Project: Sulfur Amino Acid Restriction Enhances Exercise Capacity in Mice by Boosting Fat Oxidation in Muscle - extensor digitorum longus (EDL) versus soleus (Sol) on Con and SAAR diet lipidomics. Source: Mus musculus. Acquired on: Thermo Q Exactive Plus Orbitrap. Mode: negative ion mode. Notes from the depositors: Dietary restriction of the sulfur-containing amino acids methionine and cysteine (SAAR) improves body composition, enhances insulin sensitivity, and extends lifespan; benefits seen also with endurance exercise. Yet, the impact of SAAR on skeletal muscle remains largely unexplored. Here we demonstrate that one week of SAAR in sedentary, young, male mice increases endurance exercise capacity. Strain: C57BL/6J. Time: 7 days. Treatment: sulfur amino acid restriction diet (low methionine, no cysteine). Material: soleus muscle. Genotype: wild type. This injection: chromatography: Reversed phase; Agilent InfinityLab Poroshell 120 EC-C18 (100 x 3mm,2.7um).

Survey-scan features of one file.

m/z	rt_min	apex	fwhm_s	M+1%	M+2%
700.923	13.65	3.6e5	8	-	-
778.597	13.65	2.2e5	17	-	-
886.606	13.65	1.9e5	8	-	-
340.203	13.65	1.8e5	18	-	-
752.579	13.65	1.4e5	14	71	-
563.541	13.68	9.9e5	11	48	-
892.596	13.68	7.2e5	8	-	-
284.259	13.68	4.1e5	10	-	-
707.620	13.68	4.0e5	21	53	-
880.607	13.68	3.4e5	12	45	-
849.504	13.68	3.0e5	6	68	-
282.252	13.68	2.7e5	32	-	-
758.650	13.68	2.2e5	14	-	-
241.217	13.68	2.0e5	35	-	-
886.503	13.68	1.6e5	8	-	-
857.595	13.68	1.5e5	11	-	-
806.613	13.68	1.4e5	6	-	-
407.389	13.70	8.8e5	10	33	-
734.311	13.70	5.4e5	11	31	-
426.338	13.70	2.6e5	7	-	-
403.321	13.70	2.2e5	6	-	-
787.187	13.70	1.9e5	8	55	-
844.469	13.70	1.8e5	6	-	-
899.582	13.70	1.6e5	7	-	-
960.471	13.70	1.4e5	6	-	-
532.379	13.72	6.1e5	11	-	-
559.437	13.72	3.0e5	10	-	-
735.269	13.72	1.8e5	6	-	-
785.814	13.75	6.7e5	11	53	-
533.421	13.75	5.0e5	10	49	-
326.270	13.75	2.8e5	8	-	-
467.447	13.75	2.5e5	30	43	-
568.495	13.75	2.2e5	8	-	-
509.294	13.75	2.2e5	7	-	-
683.596	13.75	1.9e5	14	-	-
982.654	13.75	1.8e5	7	-	-
696.633	13.75	1.5e5	7	-	-
522.358	13.77	1.4e6	8	39	-
577.447	13.77	1.3e6	11	40	-
679.625	13.77	6.6e5	19	41	22
866.408	13.77	6.3e5	7	-	-
836.558	13.77	6.2e5	7	56	-
997.867	13.77	3.6e5	7	-	-
694.482	13.77	1.8e5	10	-	-
804.516	13.77	1.8e5	11	-	-
952.583	13.77	1.7e5	12	66	-
966.622	13.77	1.7e5	7	-	-
446.327	13.77	1.6e5	8	-	-
735.650	13.77	1.5e5	10	-	-
872.580	13.79	8.3e5	15	60	-
869.591	13.79	2.6e5	12	-	-
908.556	13.79	2.4e5	6	62	-
971.625	13.79	1.6e5	7	77	-
637.541	13.79	1.6e5	12	-	-
216.272	13.79	1.4e5	6	-	-
291.989	13.82	4.5e5	14	-	-
670.481	13.82	2.1e5	15	-	-
894.585	13.82	1.5e5	11	-	-
292.025	13.84	7.5e5	14	-	-
341.270	13.84	4.2e5	14	-	-
815.834	13.84	3.0e5	11	-	-
587.393	13.84	1.9e5	6	-	-
677.984	13.84	1.6e5	11	-	-
813.561	13.84	1.6e5	7	-	-
607.566	13.86	5.7e5	12	-	-
593.441	13.86	3.7e5	19	34	-
803.566	13.86	3.1e5	15	-	-
659.597	13.86	2.2e5	14	-	-
684.340	13.86	1.8e5	7	-	-
880.567	13.86	1.6e5	8	-	-
839.800	13.88	2.1e5	10	-	-
535.400	13.91	2.3e5	6	-	-
692.324	13.91	2.3e5	12	-	-
793.692	13.91	2.0e5	14	-	-
220.147	13.93	1.0e6	11	-	-
725.641	13.93	1.0e6	12	-	-
751.696	13.93	7.5e5	14	62	-
513.489	13.93	6.1e5	10	38	-
802.563	13.93	5.8e5	15	-	-
709.646	13.93	5.8e5	11	45	-
967.881	13.93	5.2e5	8	-	-
955.844	13.93	5.0e5	10	76	-
773.640	13.93	5.0e5	12	-	-
693.639	13.93	3.9e5	15	62	-
939.851	13.93	3.7e5	11	-	-
791.413	13.93	3.5e5	6	62	-
922.578	13.93	3.1e5	12	58	-
449.254	13.93	3.1e5	11	-	-
691.625	13.93	2.6e5	21	-	-
553.483	13.93	2.5e5	19	-	-
608.571	13.93	2.5e5	15	-	-
234.976	13.93	2.4e5	11	-	-
700.730	13.93	1.9e5	8	-	-
603.440	13.93	1.7e5	12	-	-
503.265	13.93	1.7e5	8	-	-
689.647	13.93	1.7e5	14	-	-
771.624	13.93	1.7e5	6	-	-
623.526	13.93	1.6e5	10	-	-
803.650	13.93	1.6e5	10	-	-
395.389	13.95	1.1e6	58	24	-
937.606	13.95	1.0e6	7	53	-
489.356	13.95	9.3e5	7	28	-
533.384	13.95	8.9e5	7	-	-
503.371	13.95	8.5e5	7	36	-
775.618	13.95	8.3e5	6	48	24
867.549	13.95	7.9e5	7	55	33
726.508	13.95	7.5e5	6	31	-
750.509	13.95	7.3e5	7	33	-
983.874	13.95	7.3e5	6	57	-
365.267	13.95	7.1e5	4	-	-
665.609	13.95	6.9e5	8	-	-
822.565	13.95	6.5e5	14	52	-
800.525	13.95	6.2e5	10	52	-
766.540	13.95	6.0e5	11	-	-
898.595	13.95	5.8e5	6	-	-
912.554	13.95	5.7e5	6	-	-
780.555	13.95	5.7e5	7	-	-
712.491	13.95	5.6e5	7	-	-
874.593	13.95	5.5e5	8	51	-
456.087	13.95	5.5e5	7	-	-
647.597	13.95	5.3e5	25	48	-
437.342	13.95	5.0e5	8	-	-
787.656	13.95	5.0e5	11	-	-
666.611	13.95	5.0e5	6	-	-
435.202	13.95	4.9e5	8	-	-
787.620	13.95	4.7e5	4	-	-
778.537	13.95	4.7e5	12	-	-
337.236	13.95	4.6e5	4	-	-
801.562	13.95	4.2e5	6	-	-
236.105	13.95	3.8e5	14	-	-
242.176	13.95	3.8e5	7	-	-
782.570	13.95	3.7e5	6	-	-
628.445	13.95	3.7e5	6	-	-
705.642	13.95	3.4e5	15	59	-
481.462	13.95	3.4e5	17	-	-
439.358	13.95	3.4e5	14	-	-
814.331	13.95	3.3e5	12	-	-
477.249	13.95	3.3e5	7	-	-
341.109	13.95	3.2e5	7	-	-
487.327	13.95	3.0e5	14	-	-
465.431	13.95	3.0e5	7	-	-
846.565	13.95	2.9e5	8	-	-
834.566	13.95	2.6e5	18	-	-
299.201	13.95	2.4e5	10	-	-
326.187	13.95	2.4e5	11	-	-
553.874	13.95	2.3e5	10	-	-
465.307	13.95	2.2e5	6	-	-
798.565	13.95	2.2e5	8	-	-
819.707	13.95	2.1e5	11	-	-
822.530	13.95	2.1e5	8	-	-
777.696	13.95	2.0e5	22	74	-
495.442	13.95	2.0e5	11	-	-
742.482	13.95	2.0e5	12	-	-
467.410	13.95	2.0e5	7	-	-
245.103	13.95	2.0e5	11	-	-
503.410	13.95	1.9e5	7	-	-
551.504	13.95	1.9e5	10	-	-
675.629	13.95	1.9e5	12	-	-
215.092	13.95	1.7e5	8	-	-
617.456	13.95	1.7e5	10	-	-
565.520	13.95	1.7e5	14	-	-
621.548	13.95	1.6e5	8	-	-
397.368	13.95	1.5e5	15	-	-
726.638	13.98	1.3e6	25	59	27
699.620	13.98	1.2e6	10	58	58
718.573	13.98	7.9e5	25	-	-
577.556	13.98	7.6e5	14	41	-
797.603	13.98	6.8e5	29	44	-
265.148	13.98	6.6e5	14	-	-
997.866	13.98	6.3e5	8	66	43
421.405	13.98	5.1e5	10	-	-
754.665	13.98	4.7e5	12	-	-
594.509	13.98	4.5e5	11	-	-
823.620	13.98	3.9e5	26	67	-
876.577	13.98	3.9e5	17	-	-
819.547	13.98	3.8e5	6	-	-
893.563	13.98	3.7e5	6	-	-
844.550	13.98	2.7e5	7	59	-
663.629	13.98	2.6e5	17	-	-
493.462	13.98	1.7e5	18	-	-
273.134	13.98	1.6e5	14	-	-
691.557	14.00	5.5e5	15	46	-
972.590	14.00	5.3e5	7	64	-
838.566	14.00	4.9e5	7	-	-
597.327	14.00	4.8e5	10	50	-
768.553	14.00	3.9e5	10	-	-
848.543	14.00	3.9e5	8	-	-
752.274	14.00	3.9e5	12	-	-
751.578	14.00	3.0e5	8	-	-
716.301	14.00	3.0e5	8	-	-
862.562	14.00	3.0e5	14	-	-
597.485	14.00	2.0e5	7	-	-
231.087	14.00	1.7e5	10	-	-
804.579	14.02	1.1e6	11	52	-
813.596	14.02	9.6e5	29	44	-
533.421	14.02	9.3e5	8	38	-
839.618	14.02	6.3e5	25	-	-
948.593	14.02	4.0e5	15	-	-
992.491	14.02	3.8e5	6	-	-
924.596	14.02	2.6e5	14	-	-
